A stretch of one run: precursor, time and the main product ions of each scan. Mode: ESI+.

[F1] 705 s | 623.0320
|peak_mz|Relative intensity|
|---:|---:|
|191.9568|96|
|245.9346|118|
|311.9574|71|
|331.9559|163|
|353.9621|76|
|393.9720|275|
|395.9637|106|
|413.9729|104|
|415.9725|137|
|455.9915|148|
|457.9967|72|
|475.9998|128|
|477.9868|264|
|540.0030|955|
|558.0227|215|
|619.4366|81|
|621.4150|198|
|623.0323|999|

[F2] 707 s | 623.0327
|peak_mz|Relative intensity|
|---:|---:|
|245.9418|74|
|270.9392|74|
|289.9453|83|
|331.9547|91|
|373.9632|80|
|393.9663|147|
|413.9752|103|
|415.9649|164|
|455.9992|89|
|457.9839|123|
|475.9959|287|
|477.9893|436|
|540.0073|999|
|541.0163|156|
|558.0160|239|
|602.0341|82|
|621.4188|152|
|623.0353|846|

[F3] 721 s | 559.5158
|peak_mz|Relative intensity|
|---:|---:|
|215.1330|57|
|331.9814|56|
|478.9503|62|
|492.3703|57|
|559.5173|999|

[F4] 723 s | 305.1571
|peak_mz|Relative intensity|
|---:|---:|
|157.0524|42|
|194.0072|35|
|195.1276|33|
|212.2305|44|
|303.1363|37|
|303.1808|55|
|305.1566|999|

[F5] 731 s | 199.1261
|peak_mz|Relative intensity|
|---:|---:|
|121.0200|30|
|123.0392|27|
|132.9583|60|
|138.0586|32|
|141.0471|29|
|153.0481|113|
|153.0871|38|
|154.0486|36|
|156.1769|47|
|159.0630|28|
|159.0906|29|
|169.0420|82|
|169.0782|215|
|170.0801|45|
|172.0840|29|
|181.1154|999|
|182.1184|156|
|183.1172|33|

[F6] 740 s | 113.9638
|peak_mz|Relative intensity|
|---:|---:|
|100.9530|999|
|104.9516|419|

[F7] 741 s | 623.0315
|peak_mz|Relative intensity|
|---:|---:|
|329.9571|51|
|331.9526|115|
|333.9508|46|
|351.9606|87|
|353.9564|48|
|373.9640|51|
|393.9699|181|
|413.9777|131|
|415.9712|133|
|455.9868|197|
|457.9866|62|
|475.9930|236|
|477.9900|371|
|478.9883|42|
|540.0059|999|
|541.0120|111|
|558.0165|321|
|623.0317|990|

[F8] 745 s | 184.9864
|peak_mz|Relative intensity|
|---:|---:|
|97.9690|354|
|100.9580|48|
|113.9638|216|
|115.9786|55|
|116.9724|999|
|117.9799|106|
|118.9438|47|
|118.9674|359|
|119.9725|77|
|126.9683|83|
|127.9763|44|
|131.9731|667|
|132.9601|172|
|136.9521|118|
|141.9548|42|
|148.9634|72|
|149.9830|44|
|159.9715|86|

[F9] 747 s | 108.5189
|peak_mz|Relative intensity|
|---:|---:|
|95.9520|634|
|99.9487|999|

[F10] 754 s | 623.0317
|peak_mz|Relative intensity|
|---:|---:|
|289.9413|61|
|331.9535|123|
|351.9608|74|
|353.9557|54|
|373.9662|49|
|393.9710|215|
|395.9671|48|
|413.9770|154|
|415.9730|148|
|455.9879|187|
|457.9822|76|
|475.9933|223|
|477.9890|382|
|478.9898|43|
|540.0063|999|
|541.0089|115|
|558.0159|310|
|623.0321|996|

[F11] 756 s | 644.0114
|peak_mz|Relative intensity|
|---:|---:|
|197.0143|46|
|236.9193|52|
|250.9376|123|
|258.9131|81|
|268.9535|49|
|282.8769|94|
|344.8797|46|
|425.1898|55|
|468.8203|53|
|485.1352|53|
|524.2509|48|
|530.1859|51|
|550.6371|51|
|585.6790|49|
|610.2104|51|
|622.0299|65|
|644.0126|999|

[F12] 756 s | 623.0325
|peak_mz|Relative intensity|
|---:|---:|
|287.9468|39|
|289.9443|50|
|290.9284|40|
|331.9532|91|
|351.9594|66|
|393.9709|180|
|395.9667|39|
|413.9768|112|
|415.9720|128|
|455.9878|174|
|457.9840|57|
|475.9936|180|
|477.9886|360|
|478.9860|42|
|540.0058|963|
|541.0077|105|
|558.0162|347|
|623.0317|999|

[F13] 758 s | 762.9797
|peak_mz|Relative intensity|
|---:|---:|
|267.9109|110|
|282.8847|96|
|455.9893|172|
|477.9945|154|
|540.0072|302|
|541.0103|128|
|564.0353|103|
|602.0239|611|
|622.0273|218|
|677.9708|916|
|678.9644|118|
|695.9733|999|
|696.9761|329|
|711.9562|126|
|721.9573|615|
|722.9549|138|
|739.9642|708|
|740.9737|185|

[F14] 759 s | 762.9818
|peak_mz|Relative intensity|
|---:|---:|
|250.9395|77|
|266.9151|105|
|279.9382|85|
|282.8957|81|
|457.9833|101|
|540.0078|162|
|602.0208|631|
|622.0326|116|
|677.9667|519|
|678.9590|147|
|693.9677|142|
|695.9758|999|
|696.9722|201|
|705.9722|111|
|721.9565|317|
|722.9451|131|
|739.9672|451|
|740.9695|99|

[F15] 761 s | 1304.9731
|peak_mz|Relative intensity|
|---:|---:|
|266.9086|43|
|313.8755|41|
|565.8347|39|
|622.0246|214|
|683.9496|160|
|685.9440|66|
|701.9619|999|
|702.9595|169|
|703.9609|532|
|704.9609|39|
|705.9778|58|
|711.9445|115|
|713.9602|50|
|739.9543|48|
|745.2755|40|
|851.9167|48|
|1045.4897|40|
|1304.9805|246|

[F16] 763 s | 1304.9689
|peak_mz|Relative intensity|
|---:|---:|
|209.9778|46|
|245.0816|42|
|266.9030|50|
|587.7523|49|
|622.0270|479|
|683.9470|176|
|685.9579|71|
|701.9608|999|
|702.9785|177|
|703.9551|437|
|704.9674|63|
|705.9764|103|
|711.9683|73|
|724.9843|66|
|740.9628|78|
|942.0493|53|
|1102.0157|49|
|1304.9785|208|

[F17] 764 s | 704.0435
|peak_mz|Relative intensity|
|---:|---:|
|210.9345|41|
|230.8976|56|
|272.2106|46|
|390.6629|39|
|434.1800|39|
|444.7306|45|
|485.1843|56|
|552.7527|48|
|576.4940|49|
|593.3404|52|
|602.0281|221|
|622.0272|173|
|644.0095|999|
|645.0166|134|
|685.9772|56|
|695.6642|42|

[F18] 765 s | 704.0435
|peak_mz|Relative intensity|
|---:|---:|
|143.9980|41|
|168.0070|44|
|230.8886|48|
|266.9118|48|
|391.1945|39|
|503.3604|40|
|509.3065|44|
|566.1308|42|
|582.0295|59|
|602.0148|181|
|603.0331|42|
|622.0285|180|
|623.0399|43|
|644.0115|999|
|645.0184|136|
|665.9641|51|

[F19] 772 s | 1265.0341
|peak_mz|Relative intensity|
|---:|---:|
|319.0758|28|
|417.8633|26|
|622.0322|189|
|623.0417|33|
|644.0095|999|
|645.0171|165|
|646.0100|40|
|840.2075|27|
|870.8630|26|
|890.7794|28|
|1126.5507|32|

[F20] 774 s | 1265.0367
|peak_mz|Relative intensity|
|---:|---:|
|622.0298|150|
|623.0243|46|
|634.6579|31|
|644.0126|999|
|645.0114|238|
|647.0540|39|
|800.8262|31|

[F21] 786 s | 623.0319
|peak_mz|Relative intensity|
|---:|---:|
|287.9470|38|
|289.9429|69|
|290.9274|38|
|331.9535|101|
|351.9603|81|
|373.9623|38|
|393.9704|204|
|413.9769|142|
|415.9718|117|
|455.9868|195|
|457.9835|61|
|475.9940|202|
|477.9885|355|
|540.0062|994|
|541.0087|109|
|558.0157|305|
|623.0314|999|

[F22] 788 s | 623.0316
|peak_mz|Relative intensity|
|---:|---:|
|289.9445|44|
|331.9547|90|
|351.9594|68|
|353.9568|39|
|393.9710|170|
|413.9766|114|
|415.9718|125|
|455.9865|175|
|457.9842|56|
|475.9927|165|
|477.9888|306|
|478.9899|42|
|540.0055|888|
|541.0101|98|
|558.0157|283|
|623.0323|999|

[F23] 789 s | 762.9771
|peak_mz|Relative intensity|
|---:|---:|
|393.9692|108|
|519.9980|93|
|540.0063|133|
|602.0182|523|
|603.0192|123|
|622.0294|231|
|623.0253|92|
|675.9700|127|
|677.9643|854|
|678.9605|104|
|693.9644|152|
|695.9756|999|
|696.9806|239|
|711.9671|95|
|719.9661|118|
|721.9492|480|
|722.9630|127|
|739.9597|544|

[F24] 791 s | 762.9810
|peak_mz|Relative intensity|
|---:|---:|
|455.9880|97|
|477.9806|66|
|502.0142|62|
|540.0039|248|
|602.0231|492|
|622.0298|79|
|677.9681|582|
|678.9692|120|
|693.9590|130|
|695.9743|999|
|696.9785|173|
|711.9736|109|
|719.9705|63|
|721.9611|240|
|722.9547|85|
|723.9650|89|
|737.9855|65|
|739.9664|557|

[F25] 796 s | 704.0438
|peak_mz|Relative intensity|
|---:|---:|
|267.9877|35|
|517.9972|42|
|522.1926|43|
|602.0206|148|
|622.0289|56|
|644.0123|999|
|645.0178|116|
|685.9774|68|

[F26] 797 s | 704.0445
|peak_mz|Relative intensity|
|---:|---:|
|221.0677|54|
|267.7631|54|
|406.0011|60|
|582.0150|69|
|602.0258|225|
|622.0231|52|
|644.0118|999|
|645.0100|241|

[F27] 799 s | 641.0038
|peak_mz|Relative intensity|
|---:|---:|
|541.9984|147|
|563.0761|135|
|602.0225|999|
|603.0154|154|

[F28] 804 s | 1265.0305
|peak_mz|Relative intensity|
|---:|---:|
|622.0366|116|
|623.0344|41|
|644.0134|999|
|645.0120|277|
|646.0135|76|
|747.7178|40|

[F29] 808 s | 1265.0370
|peak_mz|Relative intensity|
|---:|---:|
|485.0333|37|
|622.0271|100|
|623.0398|62|
|627.6067|36|
|644.0107|999|
|644.2745|38|
|645.0221|206|
|1126.6637|39|

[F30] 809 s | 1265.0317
|peak_mz|Relative intensity|
|---:|---:|
|582.6903|30|
|595.3786|29|
|622.0298|108|
|644.0115|999|
|645.0098|251|
|646.0187|37|

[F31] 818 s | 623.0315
|peak_mz|Relative intensity|
|---:|---:|
|269.9370|47|
|289.9442|60|
|331.9540|119|
|351.9605|69|
|353.9559|48|
|393.9707|228|
|395.9658|48|
|413.9752|123|
|415.9731|138|
|455.9872|188|
|457.9826|66|
|475.9944|229|
|477.9896|386|
|478.9907|56|
|540.0064|999|
|541.0081|125|
|558.0165|319|
|623.0323|979|

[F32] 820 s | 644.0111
|peak_mz|Relative intensity|
|---:|---:|
|198.9842|62|
|582.0193|49|
|602.0193|297|
|603.0347|59|
|617.9558|58|
|644.0115|999|

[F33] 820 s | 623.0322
|peak_mz|Relative intensity|
|---:|---:|
|287.9465|47|
|289.9420|59|
|331.9535|103|
|351.9598|79|
|353.9558|44|
|393.9701|185|
|413.9773|123|
|415.9721|128|
|455.9889|180|
|457.9833|55|
|475.9940|207|
|477.9891|396|
|478.9868|44|
|540.0059|999|
|541.0073|110|
|558.0167|291|
|559.0206|40|
|623.0323|986|

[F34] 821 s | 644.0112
|peak_mz|Relative intensity|
|---:|---:|
|225.9638|49|
|582.0166|87|
|602.0289|203|
|637.9768|54|
|644.0113|999|

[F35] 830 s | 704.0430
|peak_mz|Relative intensity|
|---:|---:|
|481.2143|38|
|539.9949|50|
|573.5245|40|
|582.0107|40|
|602.0239|271|
|603.0319|42|
|622.0291|118|
|644.0124|999|
|645.0100|95|
|685.9741|52|

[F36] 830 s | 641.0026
|peak_mz|Relative intensity|
|---:|---:|
|115.9585|73|
|300.9879|72|
|455.9763|106|
|538.0088|80|
|540.0117|86|
|602.0206|999|
|603.0354|157|
|641.0100|141|

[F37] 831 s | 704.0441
|peak_mz|Relative intensity|
|---:|---:|
|582.0134|53|
|602.0258|155|
|622.0366|112|
|644.0090|999|
|645.0153|171|
|646.0132|48|
|659.9774|57|
|685.9905|53|

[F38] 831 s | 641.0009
|peak_mz|Relative intensity|
|---:|---:|
|540.0024|178|
|582.0092|99|
|602.0260|999|
|603.0255|132|
|622.0437|94|

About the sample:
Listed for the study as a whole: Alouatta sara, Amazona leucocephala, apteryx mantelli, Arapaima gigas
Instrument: maXis
Material: gall bladder
Method: positive ESI, C18, maXis qTOF
Extract: methanol (100%)
Order: columbiformes
Project: BileAcid - AnimalExtracts 88 positive
MassIVE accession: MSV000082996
